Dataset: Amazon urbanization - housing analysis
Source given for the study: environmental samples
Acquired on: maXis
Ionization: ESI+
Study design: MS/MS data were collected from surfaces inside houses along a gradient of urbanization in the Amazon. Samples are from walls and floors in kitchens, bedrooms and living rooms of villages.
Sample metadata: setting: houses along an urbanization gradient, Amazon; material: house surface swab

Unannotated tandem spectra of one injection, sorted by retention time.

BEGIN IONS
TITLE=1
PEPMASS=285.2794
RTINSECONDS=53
99.0442 24
103.0791 31
112.0420 41
114.0925 26
127.1489 37
128.9599 31
129.0502 26
147.0812 27
152.0310 27
152.0580 42
153.0475 28
155.1093 31
177.9663 32
180.0943 34
182.0284 30
183.1029 25
183.1809 25
198.0798 25
200.0376 26
207.0801 37
225.0748 25
225.9913 28
227.0745 26
240.1050 29
241.0856 32
241.1072 25
243.0094 32
243.2357 27
250.1047 29
251.2032 32
255.0810 24
265.0803 37
267.0877 25
268.1544 26
272.1408 36
285.2782 100
END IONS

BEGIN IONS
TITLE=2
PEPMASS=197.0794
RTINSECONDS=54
81.0684 20
99.1155 21
108.0836 24
112.0442 36
119.0831 23
125.0613 26
137.0211 25
137.0555 42
137.0967 29
138.0644 34
140.0477 28
144.9634 27
145.0486 27
148.0981 23
151.0742 27
151.1133 23
153.0845 27
153.9935 35
154.1206 19
161.0165 21
162.9292 27
163.0587 28
163.0765 28
165.0525 24
168.0775 23
170.1198 28
172.9683 21
172.9918 24
173.0729 40
177.0553 25
178.0884 25
179.0342 21
179.0687 24
180.0886 25
190.9819 25
197.0764 100
END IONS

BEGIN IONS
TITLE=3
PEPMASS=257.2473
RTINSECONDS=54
81.0666 22
85.0286 26
89.0594 26
112.0841 20
121.1027 23
124.0356 21
125.0949 17
129.0525 16
139.0754 18
142.0925 19
159.1100 17
165.0957 22
167.0430 21
169.2212 17
169.9590 16
175.0374 18
182.9900 17
190.0462 16
192.1045 16
192.9016 17
193.1585 19
197.0237 16
197.1381 18
198.0435 20
199.0716 18
199.0997 33
200.0433 22
216.0583 18
217.0413 16
217.1058 23
219.0640 17
225.0749 20
225.1315 22
233.0237 23
233.9319 17
257.2478 100
END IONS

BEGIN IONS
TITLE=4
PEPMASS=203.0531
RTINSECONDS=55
78.9965 13
81.0666 14
85.0304 14
86.0970 12
97.0306 17
105.0545 12
107.0876 11
110.9714 11
113.0607 14
115.0736 13
125.0593 12
139.0707 17
139.9794 14
140.0712 18
143.0967 16
143.9946 13
144.1020 15
157.0429 16
157.1301 14
157.9510 12
160.9693 11
162.9978 11
163.0714 13
167.0764 11
169.0835 19
170.0653 15
172.0570 11
174.0551 11
177.0209 13
185.0856 15
185.1180 17
186.9568 17
187.0979 33
187.1331 13
192.0879 16
203.0538 100
END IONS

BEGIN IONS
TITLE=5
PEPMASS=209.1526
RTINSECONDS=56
95.0511 50
99.0403 37
103.0792 38
105.0687 51
113.9631 27
123.0456 38
125.9881 35
126.0551 43
127.1063 45
135.0559 55
135.1206 34
135.1599 27
136.0906 45
137.1013 100
150.1008 29
151.0790 43
151.1133 37
154.0922 29
155.0338 45
168.0671 51
169.0169 43
175.1005 52
175.1479 34
177.0632 43
178.0380 45
181.1043 52
181.9883 35
183.1057 37
190.0681 44
190.0926 34
190.1174 46
191.0616 32
191.1100 35
191.1468 55
193.1227 36
209.1511 73
END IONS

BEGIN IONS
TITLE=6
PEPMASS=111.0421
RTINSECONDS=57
88.0205 41
93.0345 33
94.0363 40
99.0124 35
111.0437 100
END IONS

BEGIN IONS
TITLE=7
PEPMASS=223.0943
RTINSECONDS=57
77.0403 33
97.0638 32
97.9689 40
101.0546 22
109.0302 26
111.0426 22
123.0806 28
126.0439 35
126.9808 34
138.0269 23
141.9611 28
143.1038 22
144.9815 22
149.0528 27
150.9837 35
151.0423 31
161.0214 28
161.0668 29
173.0467 40
177.9610 25
182.9980 28
183.0948 24
187.0733 34
187.1455 34
189.1346 31
191.0697 31
196.0621 31
200.0517 52
201.1296 37
205.1626 33
206.0886 35
207.1072 30
207.1415 30
211.0498 38
212.0358 28
223.0937 100
END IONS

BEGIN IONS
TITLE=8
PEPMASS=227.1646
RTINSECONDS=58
86.0305 48
99.0437 41
99.9683 46
106.9271 70
107.0443 45
109.0990 46
111.0812 48
114.0988 43
121.1026 84
123.0796 55
125.0993 43
127.0700 47
127.1130 44
141.0020 50
143.1061 40
144.0423 51
151.1107 80
153.0573 64
154.0254 48
167.1482 40
173.9658 55
174.1389 44
175.0951 40
181.0500 59
183.0275 43
183.1539 55
185.0367 47
191.1054 98
191.1411 92
192.1429 51
193.0462 56
194.9862 49
209.0798 69
209.1520 100
210.1179 42
210.1553 52
END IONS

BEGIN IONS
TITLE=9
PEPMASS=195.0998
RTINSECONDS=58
89.0587 100
96.0382 27
98.9769 21
109.0613 39
117.0890 37
124.9725 39
125.9568 29
133.0280 30
134.0849 20
136.0723 39
142.0592 30
146.0631 30
149.0940 22
151.0398 27
151.0985 40
153.0204 21
153.0499 41
153.9514 41
154.9397 32
154.9718 40
155.0337 25
155.0758 33
163.0560 36
165.0549 23
171.0440 26
172.9551 25
172.9943 19
176.9493 44
176.9863 39
177.0869 32
177.1235 32
178.0564 25
179.0314 49
179.0654 30
184.0105 23
185.0529 33
END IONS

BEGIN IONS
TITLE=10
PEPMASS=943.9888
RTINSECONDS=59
161.0592 16
189.1235 21
263.9777 24
271.0595 28
291.1621 18
312.9466 28
319.1349 32
323.0570 30
345.0626 24
353.0219 27
355.0230 28
359.2685 20
365.1460 17
377.0620 30
407.1639 30
418.1646 23
429.0441 23
449.0627 19
470.1153 16
506.9890 18
524.1143 18
527.1544 21
529.1326 26
587.9694 17
599.1382 20
600.2725 17
628.0678 24
678.5674 34
680.9673 20
690.0971 16
715.1108 21
766.5403 29
788.0115 16
811.1717 21
881.0531 28
943.9838 100
END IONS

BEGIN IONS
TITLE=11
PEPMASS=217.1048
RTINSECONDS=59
87.0496 9
89.0606 6
97.0658 6
98.9730 5
99.0106 7
101.0546 8
102.0322 11
109.0280 9
113.0987 10
116.0716 7
119.0895 9
137.0919 4
141.0516 7
144.0804 7
145.0557 11
151.0203 7
152.9663 3
155.0733 7
156.9531 4
157.0826 5
158.0808 7
167.0659 7
174.1441 5
175.0135 9
175.0688 8
180.1450 6
183.1001 6
187.1847 2
194.0546 8
194.9445 5
196.0731 7
199.0687 9
199.0956 8
199.1296 7
209.0213 7
217.1046 100
END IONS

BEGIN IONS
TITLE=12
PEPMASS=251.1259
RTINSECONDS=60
95.0511 18
105.0666 15
117.0352 22
137.0174 21
143.1084 26
157.1225 23
160.9987 15
169.0194 20
171.1012 14
173.0021 13
175.0767 14
178.9888 16
179.1085 13
180.0676 16
180.0916 22
182.0954 15
194.0047 19
194.0739 21
208.0424 18
209.1018 19
212.0038 19
214.0349 14
220.0064 17
223.1283 15
229.0950 14
230.0529 18
232.1049 15
232.1715 19
233.1540 19
233.1843 23
234.0990 15
235.1317 15
235.9795 17
244.0611 20
248.1340 18
251.1250 100
END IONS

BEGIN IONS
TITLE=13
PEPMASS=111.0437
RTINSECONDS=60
87.0061 31
99.0145 17
111.0433 100
END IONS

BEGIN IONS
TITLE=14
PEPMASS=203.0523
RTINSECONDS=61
82.9986 27
93.0690 18
103.0367 17
107.0834 24
117.9468 28
127.0749 16
137.0244 23
140.9241 3
141.0587 32
141.0894 19
144.1028 29
155.1154 21
155.9807 23
156.1385 28
157.0627 25
159.1048 16
160.9734 23
161.0920 25
162.0017 18
167.0659 42
167.1031 19
169.0814 21
175.0320 31
181.9425 17
185.1557 22
186.0929 21
190.1228 22
191.0740 32
198.1497 6
203.0527 100
END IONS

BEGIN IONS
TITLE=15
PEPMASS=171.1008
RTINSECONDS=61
81.0684 31
84.9589 10
85.0615 34
88.0746 38
93.0312 28
95.0511 31
97.9924 31
98.9750 22
99.0422 28
101.0226 30
102.0884 33
106.0348 35
107.0855 95
109.0648 42
109.0996 36
109.1152 16
111.0467 24
125.0214 28
125.0961 24
126.0282 28
127.0323 38
128.0201 38
130.0095 24
131.0270 43
135.0812 79
139.0354 23
147.9939 36
151.9697 27
153.0524 32
153.0899 95
155.0560 24
156.0428 54
159.0522 45
160.0415 36
171.0998 100
END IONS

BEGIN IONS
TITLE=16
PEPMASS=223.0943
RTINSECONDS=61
97.9688 10
111.0467 25
112.0504 20
115.0756 16
123.1193 27
125.0993 24
137.0337 20
139.0729 27
145.1036 30
145.1826 8
149.0187 12
155.0337 15
155.9733 23
160.0566 17
163.0103 27
167.1096 27
169.0168 21
169.1073 26
172.9525 24
179.0899 23
182.0793 20
183.0625 10
184.1049 20
185.0475 26
185.0773 16
191.0669 36
201.0708 29
205.1222 10
207.0972 14
207.1230 18
207.1487 16
207.9965 24
210.1265 26
213.0965 19
217.0734 17
223.0913 100
END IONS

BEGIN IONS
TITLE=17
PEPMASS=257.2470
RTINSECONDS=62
95.0833 25
98.0712 28
107.0855 26
128.0403 31
128.0718 22
137.0616 26
139.1151 34
147.1149 28
153.0204 23
154.0674 24
165.0957 22
167.0197 28
169.0116 25
171.1064 37
179.0314 28
181.0533 23
182.0552 30
182.0874 25
183.1001 24
188.1760 32
194.9723 22
198.0826 24
199.0995 26
201.0821 34
202.2000 30
209.0789 25
213.0240 31
215.0483 30
223.2085 23
228.9987 29
237.0588 36
237.9749 35
239.0311 33
239.1356 27
239.1662 22
257.2438 100
END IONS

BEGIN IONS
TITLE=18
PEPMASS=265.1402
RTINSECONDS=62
85.0267 17
99.0411 19
107.0690 19
109.0665 16
111.1117 17
119.0787 17
136.0799 22
149.0673 21
149.0964 21
152.0677 17
155.0362 17
157.0816 16
159.0748 17
169.0737 19
184.0968 16
193.0810 17
200.0460 18
209.0875 23
219.1698 20
224.0290 16
224.0558 21
224.0849 21
229.0349 19
231.0460 17
231.1518 16
239.0219 19
242.0527 19
245.0995 17
245.1213 20
248.0621 19
248.1326 17
249.0086 17
249.1521 17
256.0789 20
261.0208 19
265.1385 100
END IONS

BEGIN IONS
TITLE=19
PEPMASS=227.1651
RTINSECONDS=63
83.0511 34
105.0707 45
107.0896 55
109.0645 38
110.1048 43
112.0567 36
114.0911 67
115.0564 30
118.9659 34
121.1010 31
125.1005 42
127.0727 31
127.1107 34
133.0991 30
135.0789 30
135.1159 47
141.0752 34
145.0629 34
147.1198 31
151.0692 30
151.1083 31
164.0450 42
165.0907 28
165.1622 29
174.0261 39
180.1050 34
181.0538 36
183.0679 33
184.9664 33
186.0088 30
191.0642 37
191.1086 36
191.1448 61
203.0376 33
209.1524 100
219.0285 30
END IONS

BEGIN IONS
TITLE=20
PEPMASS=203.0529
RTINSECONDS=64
87.0422 17
95.0860 13
97.0619 15
100.0479 12
104.0705 14
107.0464 11
109.0613 14
109.1070 16
113.0628 11
115.0436 18
115.0863 20
118.0461 19
137.0244 10
139.0729 5
139.1104 18
144.1038 14
145.1036 12
151.0374 13
157.1424 12
167.1508 11
169.0847 19
172.0021 17
172.0386 17
173.0257 15
181.0560 16
185.0502 14
185.0773 21
187.0922 22
192.0630 17
203.0530 100
END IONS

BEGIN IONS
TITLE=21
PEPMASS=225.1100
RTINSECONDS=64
105.0409 35
111.0467 23
112.0925 23
123.0818 64
124.0852 28
125.0926 21
126.9494 26
127.0724 24
127.1109 24
137.0896 23
138.0199 23
140.0452 30
151.1083 24
152.0751 27
156.0155 27
161.0113 23
163.1068 26
165.0728 24
167.0608 26
167.1107 34
169.0556 27
180.1370 28
181.0451 22
182.9791 29
183.0679 23
184.1022 23
189.1252 23
193.0534 25
197.0878 36
200.9778 29
201.9937 23
206.0543 26
207.1068 32
207.1377 54
209.1019 27
225.1103 100
END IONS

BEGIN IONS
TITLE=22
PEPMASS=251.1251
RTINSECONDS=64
83.0529 27
96.0421 20
97.1010 19
99.0402 21
107.0855 23
119.0830 20
120.0809 17
125.0970 21
136.1183 18
139.0401 22
141.0894 16
143.0728 19
154.0797 18
155.0313 18
163.0941 25
163.1144 19
165.0651 20
173.0885 25
175.1104 23
177.0869 19
180.0890 21
180.9678 25
188.0943 19
192.9954 18
198.0378 24
201.0314 23
205.0368 25
208.0969 26
216.1166 17
220.0978 24
226.9756 19
229.0499 17
235.1008 24
239.0126 21
240.1019 29
251.1264 100
END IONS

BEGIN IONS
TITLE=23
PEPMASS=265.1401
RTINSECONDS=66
82.9461 13
101.0606 12
105.0687 13
119.0874 15
121.1026 15
125.0971 16
147.0956 12
153.0500 22
155.1055 15
163.0205 16
174.0628 16
174.9873 12
181.0667 14
182.0793 12
185.0881 16
185.1341 16
189.0908 14
191.1109 14
191.9611 15
193.0878 13
201.0455 13
205.0852 12
206.0886 15
207.0990 15
209.1134 16
211.1624 12
219.0285 12
223.0927 14
223.9576 14
233.0933 19
235.0277 16
246.1526 14
247.0893 11
247.1361 12
249.1499 14
265.1411 100
END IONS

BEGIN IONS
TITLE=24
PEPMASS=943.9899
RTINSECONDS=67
130.0548 17
191.1164 15
195.0945 10
228.9116 20
237.0038 15
245.1587 11
289.0695 16
339.0987 11
358.0976 15
381.1497 13
436.1188 11
438.9840 12
445.0822 19
449.1935 14
457.1539 15
501.1554 13
505.1242 16
506.8369 11
512.9510 15
517.1288 11
542.0656 13
542.1212 14
579.0040 16
584.2203 14
588.1817 12
605.2218 18
611.5621 18
643.2650 10
659.2100 10
683.2053 17
695.0099 11
709.1003 16
753.2456 10
802.3068 10
864.7834 10
943.9937 100
END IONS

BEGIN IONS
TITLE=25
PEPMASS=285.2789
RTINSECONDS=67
86.0951 79
101.0599 77
103.0751 66
105.0402 78
114.0904 71
121.1048 82
129.0533 97
135.0789 82
139.1104 65
149.1304 70
152.1168 74
167.1045 90
169.0323 75
172.0569 100
179.1804 86
182.1587 86
183.1459 93
189.1728 71
190.1310 62
197.0375 73
200.9947 62
203.0348 79
204.0502 90
209.0502 65
221.1225 84
224.1302 68
227.0894 71
231.1337 70
234.1356 69
240.0865 69
243.2295 87
245.0815 87
261.0627 71
266.0652 83
266.2501 73
267.1577 66
END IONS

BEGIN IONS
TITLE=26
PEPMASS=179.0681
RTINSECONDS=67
88.0056 42
95.9701 55
110.9734 35
117.0719 33
119.0510 55
125.9591 47
133.1014 35
134.0941 52
138.0573 42
139.0073 51
139.9935 65
142.0403 53
142.0948 49
143.1077 68
149.0527 31
152.1070 35
161.9840 14
162.0954 42
166.9838 37
176.9811 45
179.0696 100
END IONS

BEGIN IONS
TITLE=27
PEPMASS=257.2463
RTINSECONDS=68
83.0837 40
95.0830 33
97.0652 40
97.0971 28
110.0705 36
111.0761 32
129.0581 33
133.0624 27
133.1014 60
137.0267 35
141.0563 24
153.1213 37
159.0848 28
169.1047 27
170.9972 28
171.0310 32
172.0152 27
183.0786 28
183.1028 30
195.0945 30
200.0854 36
210.1006 27
213.0704 27
218.0410 28
219.0167 31
221.1532 39
236.0254 42
236.1475 34
238.2234 32
239.0587 37
239.1202 36
239.1694 28
241.0886 29
247.0705 34
248.0746 27
257.2482 100
END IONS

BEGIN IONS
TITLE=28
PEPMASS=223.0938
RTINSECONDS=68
95.0162 51
97.9688 42
109.0633 46
121.1026 31
123.0774 43
136.9267 47
141.9597 33
149.0236 39
155.0610 44
157.0851 35
159.9686 44
161.1072 64
163.0687 32
163.1092 38
164.1163 47
172.9420 68
173.0048 15
173.0257 25
173.1225 77
177.1292 45
178.9915 26
181.1416 38
181.9238 40
182.0337 54
183.1028 46
183.1459 34
188.0752 60
189.0580 46
191.9941 44
193.0174 50
193.9715 38
204.1269 25
205.1440 42
207.1391 98
208.2575 23
223.0942 100
END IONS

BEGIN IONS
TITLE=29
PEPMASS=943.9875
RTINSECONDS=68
236.9884 23
267.1428 29
311.9416 35
312.0469 21
322.9641 24
361.0946 23
364.3925 27
377.3323 21
378.9947 26
401.1530 21
411.0765 25
420.4117 24
434.4720 18
441.1818 24
454.1875 18
478.0409 24
479.3632 24
483.9312 19
549.0818 31
551.0868 20
555.5996 26
573.2015 23
584.0328 29
605.2266 21
606.0240 19
617.0757 32
636.6013 19
667.5355 36
687.5457 21
698.2105 27
710.9543 23
720.0796 19
750.6070 29
772.0709 19
849.2327 22
943.9917 100
END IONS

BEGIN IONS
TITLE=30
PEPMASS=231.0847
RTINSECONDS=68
93.0690 20
99.0838 19
107.0896 16
109.0239 16
111.1159 17
114.0903 13
129.0547 19
132.0279 24
133.0854 16
152.9811 20
153.0893 14
154.0921 21
155.1081 19
161.0264 20
167.0839 15
171.0310 18
172.0962 15
176.0487 22
187.1357 19
192.0878 28
193.1279 26
195.0945 14
197.0961 15
198.1525 10
199.0266 7
202.0841 18
213.1140 11
215.2233 5
220.0300 2
221.0131 15
225.0806 22
231.0860 100
END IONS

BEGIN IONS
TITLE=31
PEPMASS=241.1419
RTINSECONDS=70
82.0703 35
97.0246 39
101.0586 49
111.0803 34
111.1138 48
121.1026 41
123.0406 45
125.0170 50
136.0812 48
141.0847 50
149.0988 59
151.0716 42
155.0956 41
162.9469 51
172.0543 56
175.1135 47
179.0686 49
181.0864 37
181.1149 38
182.0901 40
183.0679 36
186.0332 48
187.0814 41
192.0823 39
200.0657 52
201.2372 40
203.1085 61
205.1235 100
207.1291 44
210.0228 55
210.0545 48
223.1286 61
223.1469 50
225.8389 46
237.0068 42
241.1452 88
END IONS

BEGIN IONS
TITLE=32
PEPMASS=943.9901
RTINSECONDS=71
158.9821 27
244.0209 34
350.2002 42
372.0490 36
375.0114 36
379.1110 25
385.0721 27
385.1190 27
407.1161 34
414.0325 27
442.9124 40
452.9218 36
459.0306 29
465.0988 29
469.4520 44
479.0371 32
503.9812 38
511.9342 42
533.9915 32
582.0746 26
583.8602 29
602.9548 26
609.1459 29
622.9966 32
628.8955 28
633.3955 50
639.3785 55
665.1702 34
666.1396 35
676.0793 37
720.0693 37
766.4472 28
789.1956 36
791.2466 38
865.9944 27
943.9841 100
END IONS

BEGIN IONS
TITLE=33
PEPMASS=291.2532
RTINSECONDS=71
85.0616 38
89.0593 100
97.0639 41
115.0740 47
123.0438 66
124.0476 41
125.0961 36
133.0888 43
135.1160 42
139.0353 36
143.1062 44
155.0734 49
157.0832 39
161.0568 35
165.0560 36
167.1020 34
170.9947 53
178.1070 38
179.0687 89
196.0148 43
197.1353 35
198.0743 41
203.0208 35
203.0632 40
211.1723 40
223.0483 35
227.1031 50
230.9585 46
247.0863 37
251.1465 55
257.1905 47
262.1110 37
265.0772 35
267.0650 50
273.0712 36
274.1187 36
END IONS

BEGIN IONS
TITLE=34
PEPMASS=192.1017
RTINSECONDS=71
81.0702 29
98.9552 22
105.0708 23
105.9775 27
107.0856 17
110.1040 30
119.0874 18
121.9728 23
122.9760 20
126.9495 27
130.0776 29
131.0885 25
134.0712 26
135.1160 22
144.9552 31
147.1102 21
149.9522 33
151.9624 32
152.1684 18
155.9759 19
156.1398 24
157.0852 31
160.0517 25
163.0485 29
165.1163 27
167.9768 37
169.9745 23
170.1171 24
172.0544 30
173.0693 28
173.1357 22
175.0926 21
175.1452 18
177.0341 19
181.0963 21
192.1026 100
END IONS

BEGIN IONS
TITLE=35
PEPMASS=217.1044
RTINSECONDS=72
95.0491 8
95.0724 6
97.0609 6
97.0991 6
111.0478 7
123.0818 10
126.0528 6
135.1182 8
136.0835 7
141.0923 7
148.0472 9
157.0129 7
159.0798 6
167.0711 10
171.0674 6
173.0885 7
175.0977 7
176.0804 8
181.0847 6
181.1229 6
183.1008 11
186.0549 9
187.0569 7
189.1208 6
193.0036 6
197.0933 7
198.9649 13
199.1329 7
200.0629 7
201.1197 9
202.1095 7
205.0624 6
207.0429 8
210.0574 7
211.0064 9
217.1037 100
END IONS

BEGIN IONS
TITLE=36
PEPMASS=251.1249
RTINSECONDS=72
91.0566 24
93.0709 21
95.0511 18
99.0778 17
111.0782 18
121.0326 11
123.0840 21
139.0729 12
146.0967 19
164.9859 19
165.0932 23
169.1280 21
171.0284 17
173.0126 15
175.0031 16
181.0186 19
184.9989 16
185.0881 18
191.0587 19
205.0368 22
207.0572 18
207.1402 22
208.9639 14
211.0526 14
211.1335 15
215.1270 17
216.1400 14
222.1287 16
223.0303 11
229.0168 15
233.1510 18
235.0978 18
235.1313 21
235.1710 16
249.1466 24
251.1250 100
END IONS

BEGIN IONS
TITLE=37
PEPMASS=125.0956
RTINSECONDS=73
82.0703 27
83.0457 27
84.9625 100
106.9991 20
107.0834 43
122.0232 48
125.0985 62
END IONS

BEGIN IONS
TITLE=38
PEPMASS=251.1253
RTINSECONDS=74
99.0817 26
100.9906 22
114.0903 21
115.0734 22
122.0231 28
123.0134 40
133.0968 27
135.1158 26
136.0742 24
136.1020 22
140.0216 38
145.0844 25
153.1286 25
154.0648 27
154.9940 37
157.0726 33
159.0396 30
165.0267 22
166.0857 22
167.1018 21
170.0729 27
190.1693 29
191.0586 23
192.0601 25
195.0744 20
206.1627 30
210.1178 24
212.0761 22
215.1444 29
219.0490 22
221.0780 28
227.0383 20
229.0739 41
233.0841 37
241.1070 34
251.1255 100
END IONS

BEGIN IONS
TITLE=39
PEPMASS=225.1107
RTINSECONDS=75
95.0840 22
112.0420 18
119.0873 22
121.0982 18
122.0254 14
123.0884 22
125.0904 13
127.1135 16
141.9601 16
143.1013 16
147.1149 16
161.0617 17
164.0297 15
166.0602 16
166.9606 16
167.0673 19
167.1038 20
169.0892 20
177.0578 17
179.0287 19
180.0436 17
181.0881 15
182.0471 16
182.9710 19
183.1038 16
191.0559 17
191.1384 17
192.0933 23
197.0012 17
205.0994 24
207.0715 22
207.1385 18
209.1047 16
209.1565 34
215.1387 13
225.1100 100
END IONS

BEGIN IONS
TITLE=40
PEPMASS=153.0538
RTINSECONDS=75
81.0326 21
93.0336 52
106.9929 23
107.0875 23
109.0633 22
113.9672 20
117.0675 22
119.0375 18
121.0195 29
125.0588 51
135.0997 19
136.0511 10
142.9967 19
143.0572 24
150.0519 20
151.0471 7
153.0566 100
END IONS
